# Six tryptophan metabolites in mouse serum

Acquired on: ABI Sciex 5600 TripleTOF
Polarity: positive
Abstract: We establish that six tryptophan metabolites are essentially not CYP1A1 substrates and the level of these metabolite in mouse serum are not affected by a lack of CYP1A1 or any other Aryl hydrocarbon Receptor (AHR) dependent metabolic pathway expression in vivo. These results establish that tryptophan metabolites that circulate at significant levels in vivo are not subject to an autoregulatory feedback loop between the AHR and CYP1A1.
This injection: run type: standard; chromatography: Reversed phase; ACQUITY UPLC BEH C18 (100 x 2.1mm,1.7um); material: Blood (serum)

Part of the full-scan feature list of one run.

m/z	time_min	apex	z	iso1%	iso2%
423.769	15.54	1.5e3	-	-	-
839.063	15.58	1.9e3	-	-	-
866.532	15.58	1.3e3	-	-	-
794.603	15.63	8.5e3	-	-	-
814.554	15.63	4.3e3	-	-	-
339.182	15.63	3.0e3	-	-	-
750.545	15.63	2.2e3	1	75	-
788.534	15.63	2.0e3	1	72	-
796.750	15.63	1.6e3	-	-	-
341.178	15.63	1.5e3	-	-	-
882.488	15.63	1.1e3	-	-	-
804.048	15.67	1.4e3	-	-	-
748.604	15.67	1.2e3	-	-	-
826.551	15.71	2.5e3	-	-	-
814.056	15.71	2.4e3	-	-	-
896.050	15.71	1.7e3	-	-	-
826.050	15.71	1.5e3	-	-	-
787.694	15.76	5.1e3	-	-	-
429.319	15.76	2.8e3	-	-	-
775.593	15.76	2.3e3	-	-	-
385.292	15.76	2.2e3	1	27	-
524.369	15.76	1.3e3	-	-	-
339.163	15.76	1.1e3	-	-	-
340.180	15.76	1.1e3	-	-	-
822.589	15.80	2.1e3	-	-	-
430.321	15.80	1.7e3	-	-	-
773.647	15.80	1.3e3	-	-	-
473.345	15.80	1.2e3	-	-	-
126.961	15.80	1.1e3	-	-	-
397.183	15.80	1.1e3	-	-	-
758.158	15.84	2.0e3	-	-	-
748.614	15.84	2.0e3	-	-	-
871.874	15.84	1.9e3	-	-	-
820.877	15.84	1.4e3	-	-	-
786.089	15.84	1.3e3	-	-	-
338.169	15.84	1.3e3	-	-	-
228.195	15.84	1.1e3	-	-	-
802.560	15.89	2.7e3	-	-	-
821.611	15.89	2.6e3	-	-	-
758.171	15.89	2.6e3	-	-	-
897.101	15.89	2.1e3	-	-	-
504.345	15.89	1.5e3	-	-	-
825.571	15.89	1.5e3	-	-	-
817.564	15.89	1.2e3	-	-	-
809.032	15.89	1.1e3	-	-	-
811.662	15.93	1.3e4	1	48	-
819.862	15.93	2.5e3	-	-	-
779.569	15.93	2.2e3	-	-	-
632.276	15.93	2.0e3	1	47	-
814.046	15.93	1.7e3	-	-	-
843.981	15.93	1.4e3	-	-	-
876.575	15.93	1.2e3	-	-	-
771.603	15.97	3.4e3	-	-	-
816.060	15.97	2.3e3	-	-	-
838.563	15.97	1.7e3	-	-	-
420.762	15.97	1.6e3	2	62	-
861.613	15.97	1.6e3	-	-	-
798.090	15.97	1.6e3	-	-	-
932.500	15.97	1.2e3	-	-	-
793.066	16.02	2.0e3	2	92	-
756.540	16.02	1.7e3	-	-	-
840.060	16.02	1.5e3	-	-	-
406.336	16.02	1.3e3	-	-	-
822.636	16.02	1.3e3	-	-	-
810.089	16.06	4.0e3	-	-	-
795.606	16.06	3.5e3	-	-	-
848.609	16.06	3.3e3	-	-	-
479.333	16.06	3.0e3	-	-	-
807.567	16.06	2.2e3	-	-	-
803.560	16.06	1.9e3	-	-	-
844.516	16.06	1.9e3	-	-	-
803.047	16.06	1.8e3	-	-	-
800.562	16.06	1.8e3	-	-	-
818.070	16.06	1.6e3	-	-	-
791.614	16.06	1.4e3	-	-	-
889.525	16.06	1.2e3	-	-	-
796.615	16.10	4.2e3	-	-	-
827.051	16.10	2.1e3	-	-	-
775.595	16.10	2.1e3	-	-	-
752.563	16.10	1.9e3	-	-	-
838.551	16.10	1.6e3	-	-	-
397.830	16.10	1.5e3	-	-	-
822.094	16.10	1.4e3	-	-	-
784.105	16.15	3.5e3	-	-	-
802.054	16.15	3.4e3	-	-	-
820.580	16.15	2.8e3	-	-	-
759.634	16.15	2.4e3	-	-	-
806.559	16.15	1.8e3	-	-	-
862.514	16.15	1.6e3	-	-	-
766.608	16.15	1.5e3	-	-	-
184.072	16.15	1.1e3	-	-	-
752.553	16.19	2.8e3	-	-	-
789.040	16.19	1.9e3	-	-	-
774.644	16.19	1.8e3	-	-	-
824.547	16.19	1.8e3	-	-	-
124.964	16.19	1.7e3	-	-	-
806.073	16.19	1.7e3	-	-	-
795.597	16.23	6.8e3	-	-	-
838.617	16.23	3.5e3	-	-	-
759.576	16.23	1.4e3	-	-	-
788.550	16.27	3.0e3	-	-	-
770.563	16.27	1.3e3	-	-	-
850.555	16.32	3.1e3	-	-	-
399.768	16.32	2.3e3	-	-	-
753.556	16.32	2.0e3	-	-	-
397.331	16.32	1.8e3	-	-	-
721.594	16.32	1.8e3	-	-	-
435.266	16.32	1.7e3	-	-	-
761.527	16.32	1.3e3	-	-	-
762.589	16.36	1.2e5	-	-	-
785.099	16.36	3.6e3	-	-	-
737.574	16.36	1.5e3	-	-	-
744.586	16.40	1.0e4	-	-	-
810.083	16.40	3.0e3	-	-	-
807.573	16.40	2.5e3	-	-	-
771.565	16.40	2.0e3	-	-	-
408.754	16.40	1.5e3	-	-	-
776.603	16.40	1.2e3	1	69	-
802.558	16.45	3.5e3	1	58	-
797.627	16.45	3.2e3	-	-	-
819.589	16.45	2.6e3	-	-	-
785.086	16.45	2.6e3	-	-	-
422.264	16.45	2.1e3	-	-	-
820.077	16.45	2.0e3	-	-	-
827.064	16.45	2.0e3	-	-	-
808.024	16.45	1.9e3	-	-	-
800.602	16.45	1.8e3	-	-	-
423.760	16.45	1.3e3	-	-	-
384.324	16.45	1.2e3	-	-	-
812.665	16.49	8.6e3	-	-	-
822.593	16.49	3.3e3	-	-	-
779.566	16.49	2.2e3	-	-	-
814.058	16.49	2.1e3	-	-	-
809.650	16.49	1.4e3	-	-	-
803.550	16.49	1.2e3	2	57	-
773.646	16.49	1.1e3	-	-	-
815.553	16.53	2.0e3	-	-	-
479.330	16.53	2.0e3	-	-	-
777.563	16.53	1.7e3	-	-	-
784.073	16.53	1.7e3	-	-	-
397.835	16.53	1.5e3	-	-	-
341.174	16.53	1.4e3	-	-	-
823.638	16.53	1.1e3	-	-	-
788.542	16.58	2.8e3	-	-	-
825.619	16.58	2.6e3	-	-	-
821.077	16.58	2.4e3	2	52	-
776.559	16.58	2.2e3	-	-	-
828.560	16.58	2.1e3	-	-	-
793.555	16.58	1.8e3	-	-	-
798.631	16.58	1.4e3	-	-	-
820.616	16.62	6.1e3	-	-	-
745.589	16.62	5.1e3	-	-	-
808.079	16.62	3.4e3	-	-	-
775.599	16.62	3.4e3	-	-	-
833.646	16.62	2.5e3	-	-	-
858.591	16.62	2.3e3	-	-	-
827.048	16.62	1.5e3	-	-	-
838.559	16.62	1.3e3	-	-	-
780.571	16.62	1.2e3	-	-	-
908.507	16.62	1.1e3	-	-	-
747.606	16.66	4.2e3	-	-	-
778.571	16.66	3.6e3	-	-	-
799.600	16.66	2.8e3	-	-	-
400.763	16.66	1.0e3	-	-	-
822.623	16.71	3.4e3	-	-	-
808.045	16.71	3.2e3	-	-	-
815.615	16.71	2.1e3	-	-	-
882.488	16.71	1.5e3	-	-	-
852.567	16.71	1.4e3	-	-	-
805.578	16.71	1.3e3	-	-	-
849.621	16.71	1.2e3	-	-	-
761.586	16.75	7.8e5	-	-	-
760.651	16.75	8.4e3	-	-	-
756.550	16.75	3.1e3	-	-	-
784.087	16.75	2.9e3	-	-	-
826.560	16.75	2.8e3	-	-	-
817.579	16.75	1.6e3	-	-	-
789.544	16.75	1.6e3	-	-	-
766.569	16.75	1.5e3	1	76	-
861.613	16.75	1.4e3	-	-	-
408.758	16.75	1.4e3	-	-	-
850.558	16.75	1.2e3	-	-	-
804.583	16.75	1.1e3	-	-	-
734.566	16.79	3.1e4	1	50	-
782.564	16.79	2.8e4	1	45	-
763.591	16.79	1.0e4	1	27	-
818.592	16.79	3.2e3	-	-	-
507.361	16.79	2.7e3	-	-	-
407.760	16.79	1.3e3	-	-	-
425.278	16.79	1.2e3	-	-	-
760.583	16.84	5.0e5	-	-	-
746.601	16.84	8.7e3	-	-	-
478.328	16.84	5.5e3	-	-	-
795.570	16.84	3.2e3	-	-	-
824.608	16.84	2.0e3	-	-	-
482.404	16.84	1.9e3	-	-	-
355.280	16.84	1.7e3	-	-	-
406.340	16.84	1.4e3	-	-	-
760.169	16.84	1.4e3	-	-	-
750.547	16.84	1.3e3	-	-	-
465.377	16.84	1.3e3	-	-	-
488.363	16.84	1.3e3	-	-	-
443.333	16.88	6.2e3	-	-	-
842.401	16.88	4.5e3	-	-	-
399.307	16.88	3.8e3	1	26	-
815.054	16.88	2.6e3	-	-	-
748.597	16.88	2.3e3	1	46	-
848.610	16.88	2.1e3	-	-	-
438.379	16.88	1.7e3	-	-	-
614.486	16.88	1.7e3	-	-	-
855.031	16.88	1.6e3	-	-	-
800.586	16.88	1.3e3	-	-	-
800.546	16.88	1.3e3	-	-	-
421.352	16.88	1.2e3	-	-	-
769.585	16.92	3.7e3	-	-	-
720.587	16.92	2.5e3	-	-	-
510.434	16.92	1.8e3	-	-	-
400.272	16.92	1.6e3	-	-	-
818.078	16.92	1.2e3	-	-	-
504.342	16.92	1.1e3	-	-	-
772.582	16.97	3.1e4	-	-	-
774.594	16.97	8.4e3	1	35	-
487.359	16.97	3.4e3	-	-	-
789.045	16.97	2.3e3	1	57	-
531.386	16.97	1.5e3	-	-	-
309.130	16.97	1.2e3	-	-	-
444.337	17.01	2.5e3	-	-	-
817.566	17.01	2.0e3	-	-	-
756.544	17.01	1.8e3	-	-	-
759.157	17.01	1.7e3	-	-	-
770.560	17.01	1.4e3	-	-	-
800.610	17.01	1.3e3	1	77	-
577.515	17.01	1.1e3	-	-	-
758.567	17.05	2.5e3	1	40	-
748.585	17.05	1.9e3	-	-	-
797.088	17.05	1.3e3	-	-	-
391.282	17.05	1.2e3	-	-	-
864.510	17.05	1.2e3	-	-	-
773.585	17.09	1.7e4	-	-	-
821.620	17.09	3.7e3	-	-	-
810.086	17.09	3.1e3	-	-	-
776.555	17.09	3.0e3	-	-	-
256.263	17.09	2.6e3	-	-	-
807.570	17.09	2.5e3	-	-	-
828.060	17.09	1.5e3	2	120	-
759.640	17.09	1.4e3	-	-	-
805.563	17.09	1.3e3	-	-	-
819.571	17.09	1.2e3	-	-	-
820.881	17.09	1.2e3	-	-	-
801.047	17.09	1.1e3	-	-	-
851.553	17.09	1.1e3	-	-	-
409.259	17.09	1.1e3	-	-	-
811.663	17.14	1.7e4	-	-	-
814.052	17.14	2.5e3	-	-	-
434.264	17.14	1.9e3	-	-	-
827.591	17.14	1.7e3	-	-	-
776.598	17.14	1.3e3	-	-	-
721.584	17.14	1.3e3	-	-	-
858.581	17.14	1.2e3	-	-	-
819.868	17.18	2.6e3	-	-	-
764.599	17.18	2.1e3	-	-	-
757.549	17.18	1.9e3	-	-	-
816.571	17.18	1.7e3	-	-	-
811.039	17.18	1.2e3	-	-	-
736.573	17.22	4.7e3	-	-	-
749.590	17.22	1.6e3	-	-	-
809.036	17.27	1.6e3	-	-	-
822.089	17.27	1.6e3	-	-	-
805.067	17.27	1.1e3	-	-	-
840.567	17.27	1.1e3	-	-	-
888.515	17.31	1.6e3	-	-	-
826.615	17.31	1.5e3	-	-	-
841.579	17.31	1.1e3	1	50	-
776.613	17.35	1.4e3	-	-	-
861.619	17.35	1.3e3	-	-	-
771.615	17.40	1.9e3	-	-	-
791.609	17.40	1.6e3	-	-	-
784.114	17.40	1.6e3	-	-	-
423.263	17.40	1.2e3	-	-	-
406.334	17.40	1.1e3	-	-	-
822.617	17.44	3.4e3	-	-	-
397.333	17.44	2.0e3	-	-	-
777.555	17.44	1.6e3	-	-	-
843.457	17.48	2.9e3	-	-	-
838.559	17.48	1.8e3	-	-	-
821.583	17.48	1.7e3	-	-	-
876.593	17.48	1.3e3	-	-	-
816.561	17.48	1.3e3	-	-	-
759.567	17.48	1.2e3	-	-	-
795.605	17.53	7.9e3	-	-	-
818.587	17.53	5.0e3	1	48	-
808.020	17.53	3.3e3	-	-	-
856.588	17.53	2.5e3	1	51	48
803.044	17.53	1.8e3	-	-	-
844.511	17.57	2.0e3	-	-	-
806.577	17.57	1.7e3	-	-	-
801.544	17.61	2.1e3	-	-	-
820.573	17.61	1.8e3	-	-	-
804.572	17.61	1.8e3	-	-	-
800.605	17.61	1.8e3	-	-	-
850.564	17.61	1.5e3	-	-	-
820.888	17.66	2.7e3	-	-	-
806.564	17.66	2.5e3	-	-	-
813.549	17.66	2.0e3	-	-	-
788.542	17.66	1.8e3	-	-	-
761.673	17.66	1.7e3	-	-	-
810.037	17.66	1.4e3	-	-	-
804.560	17.66	1.3e3	-	-	-
771.604	17.70	2.6e3	-	-	-
768.550	17.70	2.5e3	-	-	-
773.655	17.70	1.8e3	-	-	-
868.529	17.70	1.2e3	-	-	-
718.571	17.70	1.0e3	-	-	-
810.094	17.74	2.3e3	-	-	-
808.061	17.74	2.3e3	-	-	-
815.558	17.74	1.8e3	-	-	-
807.586	17.74	1.7e3	-	-	-
829.563	17.74	1.3e3	-	-	-
759.573	17.74	1.3e3	-	-	-
894.994	17.79	4.2e3	-	-	-
758.160	17.79	3.0e3	-	-	-
783.071	17.79	1.9e3	-	-	-
816.621	17.79	1.6e3	-	-	-
721.591	17.79	1.4e3	-	-	-
789.549	17.79	1.3e3	-	-	-
890.527	17.79	1.1e3	-	-	-
876.560	17.83	2.0e3	-	-	-
818.064	17.83	1.4e3	-	-	-
766.602	17.83	1.4e3	-	-	-
816.585	17.83	1.3e3	-	-	-
798.548	17.83	1.1e3	-	-	-
814.672	17.87	1.5e3	-	-	-
795.569	17.92	2.3e3	-	-	-
821.890	17.92	1.5e3	-	-	-
400.269	17.92	1.3e3	-	-	-
840.062	17.92	1.3e3	-	-	-
818.853	17.96	4.2e3	-	-	-
796.585	18.00	1.4e4	1	52	-
770.601	18.00	4.0e3	-	-	-
814.553	18.00	3.2e3	-	-	-
897.103	18.00	1.9e3	-	-	-
408.754	18.00	1.3e3	-	-	-
791.622	18.00	1.2e3	-	-	-
820.615	18.04	6.3e3	-	-	-
637.308	18.04	2.5e3	-	-	-
361.167	18.04	1.8e3	-	-	-
794.602	18.09	1.2e4	-	-	-
779.578	18.09	2.1e3	-	-	-
806.578	18.09	1.6e3	-	-	-
848.610	18.09	1.4e3	-	-	-
425.773	18.09	1.4e3	-	-	-
425.280	18.09	1.3e3	-	-	-
803.585	18.09	1.3e3	-	-	-
871.873	18.09	1.1e3	-	-	-
822.599	18.13	3.4e3	-	-	-
819.864	18.13	3.3e3	1	51	-
785.080	18.13	2.6e3	-	-	-
769.554	18.13	1.9e3	-	-	-
828.062	18.13	1.9e3	-	-	-
757.559	18.13	1.5e3	-	-	-
772.069	18.13	1.5e3	-	-	-
824.619	18.13	1.4e3	1	41	-
808.078	18.17	2.2e3	-	-	-
908.509	18.17	1.8e3	-	-	-
833.645	18.17	1.7e3	-	-	-
817.584	18.17	1.5e3	-	-	-
435.263	18.17	1.2e3	2	65	-
934.509	18.17	1.1e3	-	-	-
810.598	18.22	5.3e5	-	-	-
775.603	18.22	3.2e3	-	-	-
800.611	18.22	1.4e3	-	-	-
821.587	18.26	2.9e3	2	61	-
842.608	18.26	1.3e3	-	-	-
912.518	18.26	1.1e3	-	-	-
433.763	18.30	3.2e3	2	62	-
839.060	18.30	2.6e3	-	-	-
413.321	18.30	1.6e3	-	-	-
850.576	18.30	1.3e3	-	-	-
812.701	18.30	1.2e3	-	-	-
811.602	18.35	7.7e5	-	-	-
792.551	18.35	4.1e3	-	-	-
826.560	18.35	2.6e3	-	-	-
501.374	18.35	2.2e3	-	-	-
809.081	18.35	1.9e3	-	-	-
413.276	18.35	1.7e3	-	-	-
830.066	18.35	1.6e3	-	-	-
823.592	18.35	1.5e3	-	-	-
833.086	18.35	1.3e3	-	-	-
496.421	18.35	1.3e3	-	-	-
821.880	18.35	1.1e3	-	-	-
814.618	18.39	1.1e4	-	-	-
810.086	18.39	3.7e3	-	-	-
776.566	18.39	2.4e3	-	-	-
821.083	18.39	1.8e3	-	-	-
824.554	18.39	1.5e3	-	-	-
400.274	18.39	1.3e3	-	-	-
827.562	18.43	2.8e3	1	58	-
838.552	18.43	1.9e3	-	-	-
758.172	18.43	1.8e3	-	-	-
337.167	18.43	1.7e3	-	-	-
